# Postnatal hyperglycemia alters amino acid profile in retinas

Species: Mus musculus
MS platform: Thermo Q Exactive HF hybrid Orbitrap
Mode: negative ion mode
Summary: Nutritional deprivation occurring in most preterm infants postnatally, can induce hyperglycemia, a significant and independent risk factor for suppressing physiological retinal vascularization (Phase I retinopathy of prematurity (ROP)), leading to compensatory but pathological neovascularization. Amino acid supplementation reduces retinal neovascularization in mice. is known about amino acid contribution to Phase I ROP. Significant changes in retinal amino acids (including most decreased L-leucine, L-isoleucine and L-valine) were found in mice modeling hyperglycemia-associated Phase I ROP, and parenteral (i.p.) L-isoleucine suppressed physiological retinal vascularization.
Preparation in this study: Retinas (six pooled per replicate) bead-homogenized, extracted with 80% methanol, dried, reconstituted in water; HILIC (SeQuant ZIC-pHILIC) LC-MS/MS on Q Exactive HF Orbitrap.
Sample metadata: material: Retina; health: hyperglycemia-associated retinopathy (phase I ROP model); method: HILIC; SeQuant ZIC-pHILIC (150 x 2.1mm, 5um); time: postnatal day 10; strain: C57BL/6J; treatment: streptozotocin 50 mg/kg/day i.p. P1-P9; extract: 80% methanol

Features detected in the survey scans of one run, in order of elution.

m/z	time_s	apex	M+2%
135.030	1016	2.5e4	-
301.958	1016	1.9e4	-
320.162	1018	1.1e5	-
93.000	1018	8.8e4	-
128.034	1018	7.8e4	-
685.096	1018	7.0e4	-
128.526	1019	1.2e5	-
172.061	1019	1.2e5	-
114.935	1019	5.7e4	-
93.018	1019	5.2e4	-
380.029	1019	4.6e4	-
249.145	1019	3.2e4	-
502.013	1019	2.8e4	-
118.917	1019	2.3e4	-
98.966	1019	2.3e4	-
362.018	1019	2.3e4	-
679.079	1019	1.8e4	-
106.040	1020	1.7e5	-
146.045	1020	1.4e5	-
419.987	1020	1.3e5	-
196.061	1020	7.4e4	-
294.993	1020	4.9e4	-
398.039	1020	4.4e4	-
512.089	1020	3.6e4	-
94.996	1020	2.4e4	-
150.521	1020	2.2e4	-
128.071	1020	2.2e4	-
91.036	1020	2.1e4	-
984.185	1020	1.8e4	-
423.039	1020	1.8e4	-
284.041	1022	8.4e4	-
424.036	1022	6.2e4	-
137.531	1022	6.1e4	-
92.024	1022	4.0e4	-
478.006	1022	2.7e4	-
213.064	1022	2.5e4	-
222.860	1022	1.8e4	-
761.092	1023	2.4e4	-
258.061	1023	2.2e4	-
440.011	1024	3.7e4	-
